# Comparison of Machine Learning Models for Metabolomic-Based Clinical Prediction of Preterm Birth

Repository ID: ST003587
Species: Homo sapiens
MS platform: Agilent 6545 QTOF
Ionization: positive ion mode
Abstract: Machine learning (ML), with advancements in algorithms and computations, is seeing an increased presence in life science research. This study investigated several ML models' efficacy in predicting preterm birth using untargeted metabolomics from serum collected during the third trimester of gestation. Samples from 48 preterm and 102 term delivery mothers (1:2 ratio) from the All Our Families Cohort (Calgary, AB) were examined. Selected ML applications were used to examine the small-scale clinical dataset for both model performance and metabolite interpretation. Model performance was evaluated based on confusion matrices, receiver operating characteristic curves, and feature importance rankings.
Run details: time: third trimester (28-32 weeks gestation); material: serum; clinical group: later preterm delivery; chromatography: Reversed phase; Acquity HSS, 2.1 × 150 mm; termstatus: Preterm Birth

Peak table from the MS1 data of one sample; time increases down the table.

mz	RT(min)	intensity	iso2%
218.094	5.34	6.2e2	-
231.023	5.34	2.2e3	-
223.094	5.34	1.8e3	-
267.157	5.34	1.1e3	-
450.242	5.34	9.8e2	-
449.235	5.34	9.7e2	-
245.114	5.34	7.8e2	-
327.177	5.34	6.1e2	-
228.129	5.34	4.9e2	-
474.326	5.35	4.4e2	-
362.223	5.35	1.1e3	-
265.104	5.35	4.6e2	-
325.125	5.37	2.4e3	-
153.091	5.37	7.6e2	-
163.073	5.38	5.7e2	-
125.541	5.39	7.2e2	-
209.048	5.39	6.6e2	-
275.088	5.39	4.4e2	-
218.211	5.40	1.6e3	-
215.065	5.40	1.5e3	-
472.256	5.40	8.5e2	-
207.099	5.41	2.2e3	-
285.131	5.41	1.6e3	-
197.117	5.41	1.4e3	-
223.130	5.41	1.2e3	-
272.186	5.41	1.2e3	-
179.106	5.42	5.1e2	-
619.750	5.43	9.5e2	-
638.724	5.43	9.3e2	-
281.135	5.43	8.0e2	-
331.172	5.43	6.7e2	-
630.741	5.43	4.4e2	-
237.110	5.44	1.8e3	-
209.115	5.44	1.5e3	-
493.261	5.44	7.9e2	-
359.203	5.44	4.8e2	-
523.308	5.45	2.7e3	-
247.086	5.45	1.1e3	-
121.556	5.45	4.6e2	-
373.182	5.46	1.0e3	-
101.043	5.46	6.3e2	-
107.070	5.46	6.1e2	-
221.078	5.46	5.1e2	-
147.043	5.46	4.9e2	-
145.017	5.46	4.5e2	-
425.300	5.47	2.0e3	-
494.268	5.47	9.0e2	-
241.104	5.47	8.1e2	-
183.082	5.47	5.9e2	-
223.170	5.48	2.0e3	-
227.161	5.48	4.7e2	-
241.204	5.48	1.0e3	-
299.182	5.48	6.7e2	-
359.008	5.48	6.6e2	-
91.504	5.48	4.3e2	-
287.146	5.49	2.7e3	-
279.120	5.49	1.4e3	-
191.068	5.49	1.3e3	-
386.241	5.49	5.0e2	-
123.081	5.49	7.1e2	-
343.172	5.50	2.2e3	-
182.190	5.50	9.1e2	-
400.289	5.50	5.4e2	-
134.547	5.50	1.1e3	-
211.094	5.51	1.3e3	-
273.169	5.51	1.2e3	-
227.059	5.51	9.6e2	-
233.076	5.51	9.1e2	-
125.096	5.51	5.2e2	-
139.007	5.51	4.7e2	-
214.144	5.51	6.7e2	-
171.101	5.51	5.9e2	-
567.334	5.53	1.6e3	-
223.094	5.53	1.2e3	-
516.282	5.53	5.8e2	-
215.127	5.54	6.1e2	-
375.198	5.54	8.6e2	-
497.308	5.55	4.6e2	-
178.087	5.55	6.4e2	-
225.146	5.56	6.9e2	-
154.123	5.56	5.0e2	-
235.154	5.58	1.9e3	-
202.017	5.58	1.2e3	-
538.294	5.58	6.0e2	-
160.991	5.58	1.8e3	-
217.990	5.58	8.7e2	-
262.987	5.58	4.5e2	-
283.151	5.59	1.6e3	-
101.060	5.59	1.5e3	-
239.126	5.59	1.3e3	-
208.035	5.59	5.8e2	-
252.180	5.59	4.7e2	-
403.229	5.59	5.6e2	-
234.993	5.59	4.2e2	-
450.274	5.60	1.4e3	-
197.114	5.60	1.0e3	-
137.054	5.60	5.2e2	-
351.111	5.61	5.0e2	-
281.099	5.62	9.5e2	-
205.084	5.62	9.1e2	-
444.315	5.62	7.4e2	-
271.115	5.63	2.8e3	-
235.092	5.63	1.6e3	-
611.359	5.63	8.6e2	-
345.188	5.63	8.6e2	-
221.079	5.63	1.7e3	-
286.170	5.63	9.1e2	-
245.174	5.63	8.4e2	-
208.131	5.63	6.1e2	-
434.158	5.63	5.6e2	-
223.048	5.63	4.5e2	-
309.130	5.63	4.3e2	-
191.128	5.64	2.6e3	-
99.080	5.64	2.5e3	-
172.028	5.64	1.7e3	-
292.070	5.64	1.5e3	-
465.199	5.64	1.2e3	-
71.085	5.64	1.1e3	-
218.087	5.64	1.0e3	-
202.113	5.64	6.5e2	-
136.056	5.64	6.1e2	-
117.091	5.64	6.0e2	-
156.068	5.64	5.9e2	-
109.101	5.64	5.5e2	-
291.051	5.64	5.4e2	-
251.125	5.64	2.5e3	-
161.065	5.64	1.1e3	-
217.082	5.64	7.8e2	-
86.518	5.64	6.4e2	-
307.151	5.64	5.1e2	-
189.089	5.64	4.6e2	-
112.991	5.64	4.6e2	-
105.033	5.65	5.9e2	-
167.118	5.66	1.3e3	-
419.224	5.66	9.0e2	-
186.221	5.66	8.4e2	-
303.119	5.66	4.4e2	-
177.089	5.67	1.6e3	-
582.321	5.67	4.5e2	-
184.206	5.68	7.2e2	-
235.130	5.68	5.2e2	-
128.107	5.69	9.7e2	-
234.112	5.69	6.7e2	-
501.202	5.69	5.8e2	-
142.122	5.69	5.1e2	-
267.120	5.69	1.3e3	-
269.135	5.70	2.0e3	-
181.120	5.70	5.1e2	-
447.255	5.70	4.9e2	-
339.187	5.70	4.9e2	-
488.342	5.71	5.6e2	-
655.385	5.71	5.1e2	-
146.980	5.71	4.5e2	-
239.162	5.72	8.6e2	-
267.156	5.72	5.3e2	-
333.144	5.73	2.1e3	-
207.159	5.73	1.6e3	-
494.300	5.73	1.1e3	-
224.185	5.73	4.6e2	-
247.153	5.74	4.5e2	-
130.066	5.74	4.5e2	-
176.070	5.74	7.9e2	-
253.140	5.76	1.2e3	-
463.250	5.76	8.9e2	-
69.994	5.76	4.4e2	-
135.117	5.76	6.8e2	-
361.201	5.76	4.4e2	-
153.128	5.77	1.2e3	-
227.164	5.77	8.1e2	-
263.185	5.77	5.7e2	-
309.226	5.77	4.7e2	-
250.164	5.77	4.3e2	-
151.070	5.77	1.2e3	-
315.177	5.77	5.3e2	-
355.126	5.77	4.3e2	-
98.984	5.78	1.1e3	-
210.111	5.79	1.8e3	-
538.326	5.79	9.9e2	-
310.201	5.79	9.8e2	-
357.188	5.80	3.0e3	-
265.104	5.80	8.0e2	-
309.130	5.80	7.4e2	-
238.142	5.80	5.3e2	-
421.221	5.81	5.1e2	-
200.128	5.81	9.2e2	-
301.161	5.81	5.8e2	-
327.177	5.81	4.5e2	-
249.109	5.82	1.9e3	-
314.232	5.82	1.3e3	-
359.008	5.82	6.4e2	-
269.099	5.82	4.7e2	-
172.028	5.82	2.4e3	-
241.141	5.82	2.3e3	-
274.141	5.82	1.3e3	-
246.130	5.82	8.6e2	-
86.517	5.82	5.9e2	-
532.368	5.82	5.2e2	-
251.088	5.83	6.5e2	-
291.119	5.83	4.2e2	-
296.108	5.84	8.2e2	-
